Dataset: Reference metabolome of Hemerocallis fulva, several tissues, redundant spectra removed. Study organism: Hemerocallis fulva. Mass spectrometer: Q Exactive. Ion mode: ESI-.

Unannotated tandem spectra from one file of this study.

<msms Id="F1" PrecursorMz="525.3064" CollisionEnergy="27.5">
<moz>113.0232 101.0232 89.0231 71.0125 59.0125</moz>
<rel_int>6.90 5.60 6.80 8.90 100.00</rel_int>
</msms>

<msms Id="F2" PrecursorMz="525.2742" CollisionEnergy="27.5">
<moz>466.2549 465.2520 435.2430 423.2430 311.1175 299.1173 297.1017 174.9915 113.0232 101.0232 89.0231 85.0283 71.0125 59.0125</moz>
<rel_int>4.70 35.79 6.20 5.40 30.69 13.90 5.40 10.30 9.00 6.60 7.20 4.10 12.20 100.00</rel_int>
</msms>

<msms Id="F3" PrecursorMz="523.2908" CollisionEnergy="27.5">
<moz>523.2907 449.2547 432.2477 431.2438 363.2538 287.2226 179.0345 161.0234 135.0441 134.0368 133.0285 59.0125</moz>
<rel_int>70.21 10.30 6.00 35.60 9.00 11.00 4.40 100.00 13.50 5.50 22.30 6.20</rel_int>
</msms>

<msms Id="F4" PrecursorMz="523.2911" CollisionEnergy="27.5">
<moz>113.0233 101.0232 89.0231 73.0282 71.0125 59.0125</moz>
<rel_int>7.90 6.90 4.70 5.90 13.40 100.00</rel_int>
</msms>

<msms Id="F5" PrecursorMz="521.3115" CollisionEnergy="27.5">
<moz>521.3113 448.2762 447.2752 433.2587 429.2638 415.2485 361.2765 345.2071 271.2287 193.0501 179.0335 177.0181 176.0427 175.0392 161.0235 160.0157 148.0515 137.0236 135.0447 134.0360 133.0285 132.0205 105.0336 59.0124</moz>
<rel_int>100.00 6.00 37.40 4.10 23.30 10.40 4.70 3.10 10.60 5.50 3.00 3.80 3.30 72.31 24.60 25.90 3.20 4.50 3.10 8.20 40.80 4.50 10.90 3.40</rel_int>
</msms>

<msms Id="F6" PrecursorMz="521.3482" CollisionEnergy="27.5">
<moz>521.3484 278.2208 277.2171 261.1341 243.1237 187.0968 125.0962 123.0804 97.0646</moz>
<rel_int>10.50 5.50 49.80 25.71 16.80 40.60 100.00 6.00 11.60</rel_int>
</msms>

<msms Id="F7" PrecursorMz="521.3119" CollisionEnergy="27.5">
<moz>521.3141 448.2798 447.2749 433.2587 430.2662 429.2643 415.2480 345.2064 271.2279 193.0501 178.0257 176.0423 175.0391 161.0235 160.0155 148.0515 137.0235 135.0442 134.0366 133.0284 132.0205 105.0334 96.9588 78.9576 59.0124</moz>
<rel_int>100.00 5.70 36.89 3.50 3.90 21.11 9.70 4.60 8.30 4.50 2.70 4.00 66.02 19.70 25.29 3.30 4.90 4.10 9.50 39.21 3.70 9.20 19.10 3.10 3.10</rel_int>
</msms>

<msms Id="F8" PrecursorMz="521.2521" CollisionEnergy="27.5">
<moz>521.2566 427.9053 293.2098 152.9944 114.9152 112.8870 96.0079 79.9557 78.9577 63.8930 59.0124</moz>
<rel_int>48.06 27.22 33.08 32.57 25.13 25.65 28.58 24.71 43.46 23.03 100.00</rel_int>
</msms>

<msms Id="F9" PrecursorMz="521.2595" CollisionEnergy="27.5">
<moz>479.2599 462.2439 461.2393 359.2794 329.1961 191.0553 161.0446 119.0339 113.0232 101.0232 99.0076 89.0231 85.0283 83.0126 73.0281 71.0125 59.0125</moz>
<rel_int>4.10 10.30 69.48 5.50 6.50 4.50 4.00 8.80 13.00 23.50 4.40 28.39 9.80 4.30 12.70 36.40 100.00</rel_int>
</msms>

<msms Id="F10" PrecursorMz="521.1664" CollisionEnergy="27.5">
<moz>389.1240 341.1029 195.0655 194.0530 193.0498 178.0262 165.0548 150.0312 149.0596 149.0234 137.0233 134.0362 122.0362</moz>
<rel_int>4.50 4.40 35.69 5.00 100.00 22.40 42.41 34.79 10.60 7.40 5.20 32.69 4.30</rel_int>
</msms>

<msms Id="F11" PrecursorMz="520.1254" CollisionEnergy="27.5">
<moz>520.1253 505.1043 469.0276 452.9949 438.0402 437.0377 421.0086 357.0618 347.0441 305.0323 303.0539 303.0159 274.9879 248.9702 240.0421 141.1305 134.0704 121.0281 78.9577 59.0124</moz>
<rel_int>100.00 1.70 0.90 0.60 1.10 4.80 1.00 0.60 1.90 2.40 1.00 0.70 0.50 0.90 0.50 0.60 0.60 1.50 0.60 0.90</rel_int>
</msms>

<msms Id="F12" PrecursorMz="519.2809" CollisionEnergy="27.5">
<moz>399.2381 113.0232 59.0125</moz>
<rel_int>12.81 4.20 100.00</rel_int>
</msms>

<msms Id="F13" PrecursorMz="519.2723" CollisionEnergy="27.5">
<moz>519.2723 171.0054 152.9948 96.9684 78.9577</moz>
<rel_int>11.70 4.20 100.00 6.30 55.81</rel_int>
</msms>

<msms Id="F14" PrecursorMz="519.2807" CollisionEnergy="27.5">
<moz>477.2332 475.2535 417.2506 399.2386 357.2638 161.0448 113.0233 101.0232 89.0231 85.0282 73.0282 71.0125 59.0125</moz>
<rel_int>4.70 6.10 4.90 4.90 6.90 4.50 10.40 14.50 9.00 10.10 6.30 19.90 100.00</rel_int>
</msms>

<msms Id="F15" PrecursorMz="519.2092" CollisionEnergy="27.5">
<moz>519.2066 403.1762 387.2389 387.1658 361.1656 344.1581 343.1541 328.1322 314.0426 307.0808 306.0769 299.0196 161.0446 149.0446 143.0453 128.0344 122.0368 121.0284 119.0338 113.0234 101.0232 89.0232 85.0282 83.0490 83.0126 73.0282 71.0125 59.0125</moz>
<rel_int>15.00 22.09 21.80 29.20 12.60 6.40 56.10 16.20 6.50 7.60 10.50 6.20 7.60 61.82 8.10 6.20 6.60 13.70 12.60 10.40 28.39 30.30 10.50 36.30 7.10 12.00 36.30 100.00</rel_int>
</msms>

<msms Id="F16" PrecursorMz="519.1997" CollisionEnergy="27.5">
<moz>477.2332 113.0233 101.0233 89.0232 85.0282 73.0282 71.0125 59.0125</moz>
<rel_int>4.40 8.20 12.40 5.20 6.70 6.20 17.30 100.00</rel_int>
</msms>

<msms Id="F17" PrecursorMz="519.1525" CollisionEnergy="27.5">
<moz>403.1760 387.2381 387.1663 361.1669 344.1596 343.1544 328.1313 315.0490 314.0430 306.0773 299.0195 271.0247 243.0297 161.0447 149.0446 143.0450 122.0363 121.0284 119.0339 113.0231 101.0232 99.0077 89.0231 85.0282 83.0490 73.0281 71.0125 59.0125</moz>
<rel_int>27.20 10.20 30.20 12.10 5.70 56.88 15.80 6.50 13.60 8.50 10.60 9.00 9.70 9.60 63.18 5.70 5.90 10.90 11.30 10.00 32.50 6.00 30.59 10.50 35.11 9.60 34.91 100.00</rel_int>
</msms>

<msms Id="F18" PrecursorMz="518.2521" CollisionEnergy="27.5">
<moz>431.2201 171.0054 152.9948 96.9684 78.9577</moz>
<rel_int>19.70 4.20 100.00 5.90 46.09</rel_int>
</msms>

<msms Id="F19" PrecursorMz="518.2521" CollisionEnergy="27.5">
<moz>431.2198 171.0058 152.9948 96.9684 78.9577</moz>
<rel_int>20.30 4.40 100.00 5.30 45.09</rel_int>
</msms>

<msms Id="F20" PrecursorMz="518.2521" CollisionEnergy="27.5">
<moz>518.2516 432.2232 431.2199 152.9948 96.9684 78.9577</moz>
<rel_int>4.40 4.30 43.70 100.00 5.60 64.89</rel_int>
</msms>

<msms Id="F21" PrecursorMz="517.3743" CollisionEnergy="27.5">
<moz>444.3407 443.3376 426.3315 425.3272 370.3023 369.3007 352.2960 351.2903 308.3032 307.3004 91.0388 89.0232 71.0125 59.0125</moz>
<rel_int>6.90 44.70 4.00 25.39 5.40 57.71 5.50 52.10 9.40 100.00 70.61 16.10 8.00 27.39</rel_int>
</msms>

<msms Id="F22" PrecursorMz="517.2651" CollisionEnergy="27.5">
<moz>113.0232 101.0232 89.0231 73.0281 71.0125 59.0125</moz>
<rel_int>6.60 14.20 4.70 9.30 11.50 100.00</rel_int>
</msms>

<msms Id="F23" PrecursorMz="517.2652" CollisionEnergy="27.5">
<moz>415.2331 397.2232 355.0452 165.0183 119.0338 113.0232 101.0232 89.0232 85.0282 73.0282 71.0125 59.0125</moz>
<rel_int>5.90 11.60 9.00 4.00 4.00 11.60 9.50 7.50 5.00 4.20 12.90 100.00</rel_int>
</msms>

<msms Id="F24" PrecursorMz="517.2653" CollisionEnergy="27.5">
<moz>457.2436 191.0553 59.0125</moz>
<rel_int>4.30 5.30 100.00</rel_int>
</msms>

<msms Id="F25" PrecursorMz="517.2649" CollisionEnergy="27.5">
<moz>59.0125</moz>
<rel_int>100.00</rel_int>
</msms>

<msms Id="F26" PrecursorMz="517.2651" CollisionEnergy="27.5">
<moz>191.0555 179.0337 135.0442 116.9275 101.0233 89.0232 71.0125 59.0125</moz>
<rel_int>7.70 4.20 6.00 15.30 5.40 7.00 8.20 100.00</rel_int>
</msms>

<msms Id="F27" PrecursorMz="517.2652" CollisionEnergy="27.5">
<moz>116.9274 113.0232 101.0232 89.0231 71.0125 59.0125</moz>
<rel_int>6.10 5.10 5.80 6.80 10.40 100.00</rel_int>
</msms>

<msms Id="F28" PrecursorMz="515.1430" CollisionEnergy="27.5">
<moz>96.9589 78.9577 59.0125</moz>
<rel_int>100.00 4.20 27.20</rel_int>
</msms>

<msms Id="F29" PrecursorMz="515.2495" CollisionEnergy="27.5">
<moz>59.0125</moz>
<rel_int>100.00</rel_int>
</msms>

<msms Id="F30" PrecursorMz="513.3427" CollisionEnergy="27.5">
<moz>478.1320 405.1069 397.3100 279.2325 278.2213 277.2174 157.8616 152.9943 126.8795 125.8723 78.9575 59.0125</moz>
<rel_int>13.00 11.90 4.50 6.80 4.40 39.21 5.60 5.00 6.90 5.50 10.40 100.00</rel_int>
</msms>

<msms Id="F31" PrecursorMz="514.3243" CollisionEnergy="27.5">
<moz>61.9870 59.0125</moz>
<rel_int>100.00 18.10</rel_int>
</msms>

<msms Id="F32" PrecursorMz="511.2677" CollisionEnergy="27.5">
<moz>451.3280 382.4698 303.7179 298.7367 275.2020 254.1026 253.0931 246.7181 239.2014 229.7800 201.1226 152.9949 69.0963 63.9733 59.0124 53.9654</moz>
<rel_int>18.30 17.20 16.39 16.70 100.00 18.40 20.40 16.30 21.90 17.50 16.89 31.10 14.00 15.20 51.22 13.10</rel_int>
</msms>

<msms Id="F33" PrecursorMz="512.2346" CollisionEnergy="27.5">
<moz>61.9870 59.0125</moz>
<rel_int>100.00 5.40</rel_int>
</msms>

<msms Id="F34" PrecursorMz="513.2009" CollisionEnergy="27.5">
<moz>513.2009 299.0430 225.0069 213.1486 206.9965 164.9853 152.9856 148.9904 134.9746 125.0233 122.9747 106.9799 101.0232 94.9796 87.0076 85.0281 80.9639 79.9560 78.9846 73.0281 71.0125 59.0125</moz>
<rel_int>100.00 2.30 17.90 2.60 3.00 10.10 6.00 6.20 3.20 3.40 4.60 2.40 4.70 13.79 2.10 3.20 50.98 8.00 4.30 3.20 8.40 8.90</rel_int>
</msms>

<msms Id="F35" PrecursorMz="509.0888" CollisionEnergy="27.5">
<moz>509.0859 335.0344 317.0219 291.0440 273.0337 260.0019 247.0542 218.0277 216.0116 204.0482 192.0479 191.0553 190.0326 189.0250 188.0165 176.0166 173.0448 155.0341 152.0099 125.0231 111.0439 109.0280 93.0334 85.0280 74.0235 71.0124 60.0159 59.0125</moz>
<rel_int>15.00 23.40 5.70 19.40 31.01 10.50 53.52 5.10 13.79 15.70 6.60 68.60 13.50 4.90 4.70 32.79 13.20 4.40 4.50 5.50 5.70 4.40 9.10 9.60 5.20 9.50 8.80 100.00</rel_int>
</msms>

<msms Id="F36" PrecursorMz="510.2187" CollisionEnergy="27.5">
<moz>61.9870</moz>
<rel_int>100.00</rel_int>
</msms>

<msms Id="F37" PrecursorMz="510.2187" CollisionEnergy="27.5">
<moz>61.9870 59.0125</moz>
<rel_int>100.00 4.20</rel_int>
</msms>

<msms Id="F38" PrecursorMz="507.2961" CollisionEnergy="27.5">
<moz>507.2958 433.2591 415.2489 347.2589 287.2227 163.0391 146.0320 145.0285 119.0491 117.0334</moz>
<rel_int>40.21 16.80 22.90 5.10 9.70 6.30 4.00 100.00 9.60 19.90</rel_int>
</msms>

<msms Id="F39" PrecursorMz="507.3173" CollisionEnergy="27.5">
<moz>507.3197 376.2783 375.2748</moz>
<rel_int>16.10 9.50 100.00</rel_int>
</msms>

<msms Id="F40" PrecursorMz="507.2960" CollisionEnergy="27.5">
<moz>507.2962 433.2593 415.2488 347.2586 287.2227 163.0392 146.0319 145.0285 119.0491 117.0335</moz>
<rel_int>38.89 18.60 22.09 5.90 9.20 5.80 4.90 100.00 9.40 18.51</rel_int>
</msms>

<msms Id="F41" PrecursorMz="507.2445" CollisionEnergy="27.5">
<moz>303.0508 285.0403 275.0560 178.9978 177.0186 153.0183 151.0027 149.0235 125.0233 59.0125</moz>
<rel_int>15.30 12.70 5.60 4.60 4.40 7.20 8.00 4.10 26.90 100.00</rel_int>
</msms>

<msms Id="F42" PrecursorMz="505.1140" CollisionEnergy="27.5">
<moz>505.1130 417.0977 313.0713 277.2170 121.0284</moz>
<rel_int>7.90 10.60 5.10 6.10 100.00</rel_int>
</msms>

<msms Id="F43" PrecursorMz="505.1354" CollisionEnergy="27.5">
<moz>362.1687 361.1654 343.1549 313.1443 311.1289 298.1211 165.0546 162.0676 161.0599 147.0441 122.0362 121.0284 109.0284 88.9867</moz>
<rel_int>12.10 100.00 6.80 18.70 7.20 7.10 6.90 6.60 10.70 6.90 6.00 13.31 7.00 14.29</rel_int>
</msms>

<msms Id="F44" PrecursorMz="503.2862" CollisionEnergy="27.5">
<moz>59.0125</moz>
<rel_int>100.00</rel_int>
</msms>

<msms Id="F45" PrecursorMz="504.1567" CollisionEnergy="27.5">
<moz>504.1632 477.4786 351.7462 328.1324 191.0556 162.0396 161.0239 144.0292 103.9190 99.0077 72.0077 71.0122 59.0125</moz>
<rel_int>16.70 10.30 9.70 10.30 30.69 100.00 22.30 87.50 10.60 12.81 12.81 10.60 18.70</rel_int>
</msms>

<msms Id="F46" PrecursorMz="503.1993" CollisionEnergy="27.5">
<moz>259.0930 243.0984 241.0821 225.0872 221.0656 213.0874 195.0767 191.0554 179.0560 150.0549 144.0291 143.0453 113.0231 101.0233 100.0391 99.0074 98.0236 96.9587 96.0442 89.0230 82.0286 80.0492 73.0281 72.9918 72.0078 71.0123 59.0125</moz>
<rel_int>48.29 100.00 9.40 53.08 5.70 6.20 13.50 12.40 8.40 6.50 66.02 5.90 4.90 6.20 8.10 6.10 7.00 4.30 4.50 12.20 8.70 4.80 7.20 7.40 18.51 13.20 18.70</rel_int>
</msms>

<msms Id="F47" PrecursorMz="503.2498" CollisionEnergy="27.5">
<moz>503.2447 399.2370 173.0444 113.0234 101.0232 93.0335 89.0230 85.0283 83.0126 73.0282 71.0125 70.9902 59.0125 57.0334</moz>
<rel_int>10.80 12.40 4.70 11.10 11.40 4.00 7.20 8.90 4.20 6.70 17.40 5.20 100.00 4.80</rel_int>
</msms>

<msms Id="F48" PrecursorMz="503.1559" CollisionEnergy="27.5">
<moz>299.0923 210.0166 194.0532 193.0498 178.0262 150.0313 122.0364 101.0234 71.0125 59.0125</moz>
<rel_int>32.69 13.50 4.50 100.00 22.60 12.40 4.00 4.20 8.80 53.61</rel_int>
</msms>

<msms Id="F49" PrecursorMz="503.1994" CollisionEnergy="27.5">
<moz>341.0875 259.0937 243.0979 241.0818 225.0875 213.0870 195.0765 191.0553 179.0343 177.0550 173.0448 167.0813 162.0396 161.0441 161.0236 144.0292 135.0441 133.0286 113.0235 101.0231 98.0235 96.9683 93.0331 89.0231 85.0282 72.0077 71.0124 59.0124</moz>
<rel_int>16.89 39.99 73.78 11.10 50.10 7.00 15.30 79.20 35.30 11.30 15.30 8.10 9.30 10.20 100.00 74.80 22.30 24.40 9.90 13.10 14.10 14.29 8.20 20.80 13.70 20.70 19.30 27.71</rel_int>
</msms>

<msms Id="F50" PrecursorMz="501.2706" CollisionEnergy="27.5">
<moz>59.0125</moz>
<rel_int>100.00</rel_int>
</msms>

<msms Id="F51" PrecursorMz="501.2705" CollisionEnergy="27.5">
<moz>59.0125</moz>
<rel_int>100.00</rel_int>
</msms>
